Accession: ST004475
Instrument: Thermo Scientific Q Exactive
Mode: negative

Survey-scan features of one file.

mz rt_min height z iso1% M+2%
177.077 5.69 8.7e4 - - -
112.041 5.69 8.7e4 - - -
215.092 5.69 8.4e4 - - -
293.176 5.69 8.2e4 - - -
405.213 5.69 7.4e4 - - -
275.065 5.69 7.3e4 - - -
95.050 5.69 6.8e4 - - -
183.066 5.69 6.8e4 - - -
449.239 5.69 6.5e4 - - -
461.276 5.69 6.5e4 - - -
319.176 5.69 6.4e4 - - -
204.968 5.69 6.3e4 - - -
346.260 5.69 6.3e4 - - -
357.192 5.69 6.3e4 - - -
335.171 5.69 6.2e4 - - -
187.097 5.69 6.1e4 - - -
321.192 5.69 6.1e4 - - -
277.129 5.69 6.0e4 - - -
106.041 5.69 6.0e4 - - -
315.145 5.69 5.9e4 - - -
139.076 5.69 5.9e4 - - -
289.027 5.69 5.9e4 - - -
415.233 5.69 5.8e4 - - -
373.187 5.69 5.8e4 - - -
479.286 5.69 5.6e4 - - -
253.086 5.69 5.6e4 - - -
431.229 5.69 5.5e4 - - -
261.134 5.69 5.4e4 - - -
213.077 5.69 5.3e4 - - -
387.202 5.69 5.3e4 - - -
203.092 5.69 5.3e4 - - -
453.233 5.69 4.8e4 - - -
122.061 5.69 4.6e4 - - -
231.087 5.69 4.6e4 - - -
507.280 5.69 4.4e4 - - -
235.181 5.69 4.2e4 - - -
169.051 5.69 4.1e4 - - -
184.098 5.69 4.0e4 - - -
120.017 5.69 4.0e4 - - -
535.291 5.69 4.0e4 - - -
219.087 5.69 4.0e4 - - -
152.035 5.69 3.9e4 - - -
153.056 5.69 3.8e4 - - -
331.140 5.69 3.8e4 - - -
491.286 5.69 3.6e4 - - -
303.181 5.69 3.6e4 - - -
125.097 5.69 3.6e4 - - -
109.030 5.69 3.5e4 - - -
242.176 5.69 3.5e4 - - -
193.108 5.69 3.5e4 - - -
111.082 5.69 3.4e4 - - -
136.052 5.69 3.4e4 - - -
120.020 5.69 3.4e4 - - -
139.051 5.69 3.3e4 - - -
136.967 5.69 3.3e4 - - -
333.192 5.69 3.3e4 - - -
187.061 5.69 3.2e4 - - -
225.113 5.69 3.2e4 - - -
152.072 5.69 3.2e4 - - -
140.072 5.69 3.0e4 - - -
123.049 5.69 3.0e4 - - -
138.056 5.69 3.0e4 - - -
135.045 5.70 1.6e5 - - -
124.052 5.70 7.0e4 - - -
148.906 5.70 6.8e4 - - -
124.007 5.70 6.5e4 - - -
101.061 5.70 6.0e4 - - -
110.036 5.70 4.8e4 - - -
166.051 5.70 4.1e4 - - -
285.182 5.70 3.6e4 - - -
124.040 5.70 3.5e4 - - -
257.140 5.70 3.5e4 - - -
111.009 5.70 3.4e4 - - -
162.019 5.70 3.3e4 - - -
102.020 5.70 3.3e4 - - -
252.074 5.70 3.2e4 - - -
74.024 5.71 1.9e5 - - -
137.036 5.71 7.6e4 - - -
239.060 5.71 6.4e4 - - -
96.960 5.71 6.4e4 - - -
82.030 5.71 5.9e4 - - -
181.917 5.71 4.0e4 - - -
164.035 5.71 3.8e4 - - -
161.082 5.71 3.8e4 - - -
474.883 5.71 3.5e4 - - -
281.108 5.72 2.8e5 - - -
138.020 5.72 2.2e5 - - -
224.166 5.72 1.2e5 - - -
137.025 5.72 1.0e5 - - -
179.918 5.72 9.3e4 - - -
95.025 5.72 9.1e4 - - -
113.025 5.72 9.0e4 - - -
82.041 5.72 7.1e4 - - -
173.082 5.72 4.6e4 - - -
376.906 5.72 4.2e4 - - -
146.025 5.72 3.6e4 - - -
118.092 5.72 3.5e4 - - -
139.040 5.72 3.4e4 - - -
114.936 5.73 3.1e5 - - -
174.992 5.73 1.7e5 - - -
203.023 5.73 1.7e5 - - -
126.056 5.73 1.6e5 - - -
116.935 5.73 1.3e5 - - -
159.066 5.73 9.0e4 - - -
144.045 5.73 6.4e4 - - -
165.041 5.73 5.6e4 - - -
314.946 5.73 5.0e4 - - -
166.015 5.73 5.0e4 - - -
251.097 5.73 4.8e4 - - -
157.872 5.73 4.3e4 - - -
87.020 5.73 4.0e4 - - -
281.249 5.73 3.8e4 - - -
195.077 5.73 3.2e4 - - -
251.071 5.74 3.0e5 - - -
134.866 5.74 2.9e5 - - -
171.958 5.74 2.7e5 - - -
180.923 5.74 2.5e5 - - -
94.981 5.74 2.4e5 - - -
136.863 5.74 2.3e5 - - -
157.053 5.74 2.3e5 - - -
219.002 5.74 1.7e5 - - -
218.006 5.74 1.7e5 - - -
186.104 5.74 1.6e5 - - -
173.956 5.74 1.3e5 - - -
128.035 5.74 8.2e4 - - -
195.051 5.74 8.0e4 - - -
233.154 5.74 8.0e4 - - -
172.958 5.74 7.4e4 - - -
128.045 5.74 6.9e4 - - -
164.042 5.74 5.6e4 - - -
245.043 5.74 5.4e4 - - -
181.135 5.74 4.2e4 - - -
137.072 5.74 3.4e4 - - -
162.940 5.75 3.1e5 - - -
104.021 5.75 2.7e5 - - -
158.939 5.75 2.4e5 - - -
119.976 5.75 1.9e5 - - -
74.024 5.75 1.9e5 - - -
145.051 5.75 1.7e5 - - -
116.929 5.75 1.4e5 - - -
109.041 5.75 1.2e5 - - -
72.009 5.75 8.2e4 - - -
236.971 5.75 8.0e4 - - -
215.838 5.75 6.6e4 - - -
100.004 5.75 5.2e4 - - -
71.013 5.75 4.9e4 - - -
168.030 5.75 3.9e4 - - -
143.035 5.75 3.8e4 - - -
83.001 5.75 3.8e4 - - -
79.957 5.75 3.1e4 - - -
418.974 5.76 2.2e5 - - -
311.169 5.76 1.7e5 - - -
363.203 5.76 1.6e5 - - -
317.160 5.76 1.1e5 - - -
297.153 5.76 6.9e4 - - -
201.077 5.76 5.4e4 - - -
163.024 5.76 3.9e4 - - -
170.082 5.76 3.7e4 - - -
297.243 5.76 3.3e4 - - -
265.075 5.77 1.9e5 - - -
278.986 5.77 1.3e5 - - -
201.057 5.77 1.3e5 - - -
328.984 5.77 1.0e5 - - -
122.024 5.77 7.7e4 - - -
428.022 5.78 1.9e5 - - -
171.027 5.78 1.4e5 - - -
627.018 5.78 1.2e5 - - -
137.991 5.78 9.9e4 - - -
472.004 5.79 1.7e5 - - -
813.016 5.80 3.0e5 - - -
809.523 5.80 2.9e5 - - -
365.031 5.80 2.2e5 - - -
973.528 5.80 1.5e5 - - -
203.032 5.81 2.9e5 - - -
447.035 5.81 2.6e5 - - -
82.003 5.81 1.9e5 - - -
444.985 5.81 2.5e5 - - -
125.993 5.81 6.4e4 - - -
97.026 5.81 5.4e4 - - -
619.020 5.82 3.0e5 - - -
210.000 5.82 2.4e5 - - -
282.976 5.82 1.9e5 - - -
374.006 5.82 7.7e4 - - -
124.002 5.83 2.9e5 - - -
715.652 5.83 1.8e5 - - -
141.178 5.83 1.7e5 - - -
197.043 5.83 1.7e5 - - -
140.009 5.83 1.5e5 - - -
305.854 5.83 8.3e4 - - -
223.054 5.83 7.7e4 - - -
304.682 5.83 5.6e4 - - -
280.978 5.84 3.4e5 - - -
550.623 5.84 2.9e5 - - -
757.544 5.84 2.7e5 - - -
932.527 5.84 2.3e5 - - -
198.975 5.84 1.9e5 - - -
141.052 5.84 1.8e5 - - -
632.531 5.84 1.7e5 - - -
714.432 5.84 8.1e4 - - -
850.525 5.85 3.4e5 - - -
550.612 5.85 2.4e5 - - -
921.549 5.85 2.4e5 - - -
633.547 5.85 2.4e5 - - -
891.525 5.85 2.2e5 - - -
701.023 5.85 2.0e5 - - -
140.978 5.85 1.2e5 - - -
632.519 5.85 1.1e5 - - -
577.549 5.85 8.1e4 - - -
113.993 5.85 7.7e4 - - -
141.125 5.86 2.3e5 - - -
826.014 5.86 6.4e4 - - -
468.699 5.87 3.4e5 - - -
304.968 5.87 1.0e5 - - -
82.003 5.88 2.9e5 - - -
364.979 5.88 1.8e5 - - -
897.499 5.89 3.0e5 - - -
636.043 5.89 2.8e5 - - -
526.987 5.89 1.6e5 - - -
282.976 5.89 9.1e4 - - -
867.017 5.89 8.3e4 - - -
456.017 5.89 6.3e4 - - -
691.187 5.90 2.2e5 - - -
810.024 5.90 8.6e4 - - -
387.783 5.90 7.0e4 - - -
85.595 5.90 6.9e4 - - -
973.027 5.92 2.9e5 - - -
686.519 5.92 2.6e5 - - -
809.523 5.93 3.2e5 - - -
904.009 5.93 2.3e5 - - -
140.856 5.93 1.8e5 - - -
292.003 5.93 1.5e5 - - -
727.520 5.94 2.5e5 - - -
226.027 5.94 1.6e5 - - -
140.009 5.94 1.6e5 - - -
140.984 5.95 2.0e5 - - -
575.997 5.95 1.7e5 - - -
645.517 5.95 2.6e5 - - -
604.515 5.95 1.8e5 - - -
986.010 5.95 1.7e5 - - -
140.975 5.95 1.4e5 - - -
141.063 5.95 1.1e5 - - -
97.027 5.95 7.1e4 - - -
305.076 5.95 5.8e4 - - -
82.003 5.96 2.8e5 - - -
591.025 5.96 2.5e5 - - -
447.035 5.96 2.4e5 - - -
264.016 5.96 1.8e5 - - -
141.048 5.96 1.7e5 - - -
141.058 5.96 1.6e5 - - -
510.025 5.96 1.4e5 - - -
862.003 5.96 1.3e5 - - -
774.076 5.96 1.3e5 - - -
141.055 5.96 1.1e5 - - -
657.498 5.96 6.3e4 - - -
203.032 5.97 2.7e5 - - -
610.069 5.97 2.4e5 - - -
143.071 5.97 1.2e5 - - -
365.032 5.98 2.5e5 - - -
822.005 5.98 1.9e5 - - -
692.072 5.98 1.8e5 - - -
740.002 5.98 1.8e5 - - -
944.005 5.98 1.5e5 - - -
171.027 5.98 1.4e5 - - -
131.071 5.98 4.5e4 - - -
463.012 5.99 3.2e5 - - -
417.322 5.99 3.1e5 - - -
697.998 5.99 2.8e5 - - -
545.015 5.99 1.8e5 - - -
113.993 5.99 1.1e5 - - -
201.057 6.00 3.2e5 - - -
130.060 6.00 2.2e5 - - -
553.011 6.00 2.1e5 - - -
627.018 6.00 1.4e5 - - -
973.527 6.00 1.3e5 - - -
791.982 6.00 1.1e5 - - -
932.526 6.00 1.1e5 - - -
615.995 6.01 1.9e5 2 60 -
551.444 6.01 1.2e5 - - -
365.064 6.01 1.1e5 - - -
82.003 6.02 2.1e5 - - -
468.707 6.02 1.6e5 - - -
710.480 6.03 4.7e4 - - -
97.027 6.03 3.6e4 - - -
780.000 6.04 1.8e5 - - -
137.991 6.04 1.6e5 - - -
472.003 6.04 1.6e5 - - -
510.025 6.04 1.4e5 - - -
519.348 6.04 9.9e4 - - -
283.060 6.04 9.4e4 - - -
926.965 6.04 8.3e4 - - -
533.991 6.05 1.2e5 - - -
411.991 6.05 1.1e5 - - -
529.037 6.05 1.0e5 - - -
821.504 6.05 7.8e4 - - -
873.984 6.05 6.0e4 - - -
709.021 6.05 4.5e4 - - -
469.353 6.06 1.2e5 - - -
322.000 6.06 4.8e4 - - -
404.003 6.06 4.0e4 - - -
264.016 6.07 1.2e5 - - -
142.996 6.07 1.1e5 - - -
122.023 6.07 9.2e4 - - -
141.966 6.08 3.0e5 - - -
130.061 6.08 2.0e5 - - -
390.294 6.08 1.3e5 - - -
180.957 6.08 1.2e5 - - -
199.009 6.08 8.6e4 - - -
403.234 6.08 8.1e4 - - -
395.192 6.08 6.9e4 - - -
328.984 6.09 2.4e5 - - -
668.977 6.09 1.0e5 - - -
418.325 6.09 8.8e4 - - -
627.975 6.09 8.6e4 - - -
477.270 6.09 8.4e4 - - -
180.038 6.09 8.1e4 - - -
750.980 6.09 7.2e4 - - -
265.075 6.10 2.8e5 - - -
238.994 6.10 2.3e5 - - -
554.006 6.10 1.0e5 - - -
135.045 6.10 9.1e4 - - -
614.986 6.10 7.3e4 - - -
285.026 6.10 6.5e4 - - -
363.203 6.10 2.1e5 - - -
484.040 6.10 1.7e5 - - -
493.265 6.10 7.5e4 - - -
709.979 6.10 7.4e4 - - -
450.980 6.10 6.5e4 - - -
188.056 6.10 6.4e4 - - -
319.140 6.10 5.6e4 - - -
221.155 6.10 5.0e4 - - -
82.030 6.10 3.1e4 - - -
225.994 6.11 2.9e5 - - -
307.998 6.11 2.9e5 - - -
402.037 6.11 2.4e5 - - -
120.017 6.11 1.1e5 - - -
352.213 6.11 9.7e4 - - -
566.043 6.11 9.7e4 - - -
319.176 6.11 6.9e4 - - -
217.108 6.11 6.7e4 - - -
136.017 6.11 6.7e4 - - -
532.983 6.11 5.9e4 - - -
403.264 6.11 5.4e4 - - -
127.077 6.11 5.2e4 - - -
696.989 6.11 4.8e4 - - -
447.260 6.11 3.1e4 - - -
146.966 6.12 3.5e5 - - -
97.066 6.12 1.6e5 - - -
238.031 6.12 1.5e5 - - -
317.160 6.12 1.3e5 - - -
241.108 6.12 1.1e5 - - -
137.061 6.12 1.0e5 - - -
495.281 6.12 7.9e4 - - -
197.049 6.12 7.6e4 - - -
95.050 6.12 7.3e4 - - -
648.046 6.12 6.4e4 - - -
105.038 6.12 5.2e4 - - -
320.034 6.13 2.7e5 - - -
73.029 6.13 2.4e5 - - -
459.327 6.13 2.1e5 - - -
463.255 6.13 6.9e4 - - -
435.260 6.13 6.8e4 - - -
377.218 6.13 6.3e4 - - -
387.202 6.13 6.0e4 - - -
167.071 6.13 5.4e4 - - -
97.029 6.13 5.4e4 - - -
379.234 6.13 5.3e4 - - -
275.150 6.13 5.2e4 - - -
139.077 6.13 4.9e4 - - -
535.291 6.13 4.2e4 - - -
235.121 6.13 4.2e4 - - -
163.040 6.13 3.6e4 - - -
99.045 6.14 1.7e5 - - -
259.091 6.14 1.4e5 - - -
309.068 6.14 1.3e5 - - -
421.244 6.14 1.2e5 - - -
437.239 6.14 1.2e5 - - -
246.042 6.14 1.2e5 - - -
321.155 6.14 1.1e5 - - -
163.024 6.14 1.1e5 - - -
168.066 6.14 1.0e5 - - -
165.028 6.14 8.5e4 - - -
299.150 6.14 8.4e4 - - -
391.197 6.14 8.1e4 - - -
393.213 6.14 8.0e4 - - -
346.260 6.14 7.4e4 - - -
92.034 6.14 6.4e4 - - -
359.208 6.14 6.1e4 - - -
150.056 6.14 5.8e4 - - -
511.275 6.14 5.6e4 - - -
415.233 6.14 5.5e4 - - -
151.076 6.14 5.4e4 - - -
194.988 6.14 4.8e4 - - -
417.213 6.14 4.5e4 - - -
333.192 6.14 4.5e4 - - -
395.228 6.14 4.3e4 - - -
329.160 6.14 4.2e4 - - -
139.041 6.14 3.9e4 - - -
195.102 6.14 3.7e4 - - -
569.318 6.14 3.5e4 - - -
109.066 6.14 3.4e4 - - -
